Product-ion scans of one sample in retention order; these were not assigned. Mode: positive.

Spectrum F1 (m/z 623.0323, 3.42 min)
mass  I(rel)
125.9914  16
186.9633  7
269.9366  16
289.9438  19
291.9381  12
331.9526  31
351.9602  20
353.9524  10
373.9648  11
393.9701  48
413.9771  28
455.9883  33
540.0062  100
558.0165  36

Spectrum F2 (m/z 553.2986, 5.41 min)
mass  I(rel)
70.0645  33
133.0604  5
230.1133  100
245.1126  24

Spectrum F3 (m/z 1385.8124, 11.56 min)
mass  I(rel)
311.2574  100
452.2763  45
903.5445  30
1385.8085  3

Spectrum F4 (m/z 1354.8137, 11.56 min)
mass  I(rel)
311.2574  100
452.2765  43
903.5449  24
1354.8154  7

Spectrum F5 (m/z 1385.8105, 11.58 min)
mass  I(rel)
311.2580  100
452.2769  43
903.5463  32
1385.8125  3

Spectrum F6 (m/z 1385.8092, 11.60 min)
mass  I(rel)
311.2582  100
452.2778  43
903.5470  30
1385.8140  3

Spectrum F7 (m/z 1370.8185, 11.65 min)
mass  I(rel)
311.2583  100
452.2775  42
903.5468  18
1354.8173  5

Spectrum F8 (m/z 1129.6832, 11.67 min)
mass  I(rel)
216.0635  1
311.2578  100
452.2766  20
903.5449  18

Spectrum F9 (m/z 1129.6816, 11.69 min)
mass  I(rel)
216.0628  1
311.2573  100
452.2763  50
903.5447  27

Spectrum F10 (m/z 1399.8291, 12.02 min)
mass  I(rel)
311.2577  26
434.2663  15
452.2772  100
903.5455  45
1399.8257  4

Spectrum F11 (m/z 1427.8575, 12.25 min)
mass  I(rel)
325.2731  100
466.2920  43
931.5760  31
1427.8579  5

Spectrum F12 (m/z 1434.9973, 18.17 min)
mass  I(rel)
280.2633  4
575.5031  100
716.5219  23
1434.9983  23

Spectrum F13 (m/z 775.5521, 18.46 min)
mass  I(rel)
95.0850  6
121.1000  3
184.0732  100
603.5333  19

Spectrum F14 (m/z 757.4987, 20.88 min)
mass  I(rel)
86.0599  4
184.0730  100
195.0028  55
757.4982  26

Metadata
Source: Halomonas
Instrument: impact II
This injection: extract: Lyophilized; strain: McH1-25; medium: broth
Data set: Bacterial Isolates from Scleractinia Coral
